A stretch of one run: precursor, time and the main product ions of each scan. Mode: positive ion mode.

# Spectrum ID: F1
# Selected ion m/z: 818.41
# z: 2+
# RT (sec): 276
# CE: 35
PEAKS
472.24=48
571.24=54
665.98=119
679.97=567
722.52=146
727.58=60
736.26=463
736.88=196
744.16=140
777.82=374
778.45=166
786.54=999
801.12=189
808.39=57
994.40=99
1065.58=139
1164.56=316
1165.50=159
1221.49=131
1222.61=59
1358.64=48
1359.62=51
$$$$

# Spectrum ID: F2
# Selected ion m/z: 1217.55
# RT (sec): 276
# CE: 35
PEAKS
609.13=999
$$$$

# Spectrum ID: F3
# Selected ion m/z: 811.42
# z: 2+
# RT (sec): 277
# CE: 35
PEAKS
308.29=29
666.15=108
666.86=42
679.87=164
680.51=457
723.06=112
727.71=29
728.51=38
736.31=152
736.99=999
788.44=205
793.31=37
794.09=57
994.43=32
995.37=22
1065.47=34
1066.41=64
1164.43=85
1165.54=184
1166.59=45
1221.49=36
1222.57=87
$$$$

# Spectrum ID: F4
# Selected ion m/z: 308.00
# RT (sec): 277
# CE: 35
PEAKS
175.09=105
180.23=42
202.08=276
208.09=62
209.09=96
222.89=23
238.01=41
244.05=870
245.09=110
265.96=535
279.98=999
$$$$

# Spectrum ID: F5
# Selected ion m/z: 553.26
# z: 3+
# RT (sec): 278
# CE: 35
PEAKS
421.21=149
425.88=218
457.21=285
460.62=152
490.06=139
532.29=247
533.45=317
538.55=243
541.75=587
567.03=160
575.41=369
583.26=151
621.97=526
631.98=777
676.23=305
676.85=248
690.26=999
690.98=600
732.82=152
733.51=183
747.06=310
821.15=151
$$$$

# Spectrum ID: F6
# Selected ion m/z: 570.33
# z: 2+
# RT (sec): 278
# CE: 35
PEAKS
408.35=29
482.93=52
492.04=61
505.97=90
539.55=68
541.51=999
548.79=27
561.56=131
$$$$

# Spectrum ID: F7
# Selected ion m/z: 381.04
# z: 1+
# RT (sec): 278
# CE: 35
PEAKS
311.90=313
312.95=999
$$$$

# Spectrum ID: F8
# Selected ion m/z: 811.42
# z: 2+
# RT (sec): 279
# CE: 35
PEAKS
666.18=144
666.96=84
680.21=549
680.94=147
722.98=136
728.07=75
736.77=999
737.44=305
788.44=235
793.63=84
802.05=49
994.42=33
995.47=27
1065.38=45
1066.34=78
1067.44=31
1164.51=88
1165.52=179
1166.55=64
1221.59=35
1222.53=105
1223.56=33
$$$$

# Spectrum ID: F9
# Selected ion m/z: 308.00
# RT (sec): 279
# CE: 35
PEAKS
175.09=74
180.12=34
202.00=312
208.14=86
209.16=82
216.11=23
238.04=30
244.03=910
245.15=110
265.94=507
279.98=999
$$$$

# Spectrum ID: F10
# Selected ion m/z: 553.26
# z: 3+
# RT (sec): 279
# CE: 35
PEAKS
457.10=146
460.85=214
466.45=108
473.98=105
481.08=163
498.23=103
532.09=183
533.63=220
538.46=118
541.71=495
575.45=532
583.26=99
621.82=208
631.99=649
676.42=406
682.04=188
690.41=999
691.34=185
701.30=161
701.98=219
732.80=180
733.58=176
$$$$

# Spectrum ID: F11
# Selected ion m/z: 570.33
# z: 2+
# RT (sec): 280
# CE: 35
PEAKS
482.94=51
492.01=56
505.85=71
506.47=24
539.46=75
541.51=999
548.54=21
561.56=109
$$$$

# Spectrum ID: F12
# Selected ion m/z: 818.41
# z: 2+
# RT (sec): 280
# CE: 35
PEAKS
472.21=122
571.30=84
665.94=216
679.98=728
687.69=77
722.27=119
722.93=60
736.48=999
744.29=225
777.77=558
778.41=239
786.37=864
786.97=432
801.11=249
808.35=74
994.37=117
1065.45=228
1164.45=512
1165.46=223
1180.38=78
1221.59=160
1222.47=74
$$$$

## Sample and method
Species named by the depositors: Spinacia oleracea
MS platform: LTQ-FT (Thermo Fisher Scientific)
Sample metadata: tissue: leaf; organism: Spinacia oleracea; cultivar: Kanaji
Dataset: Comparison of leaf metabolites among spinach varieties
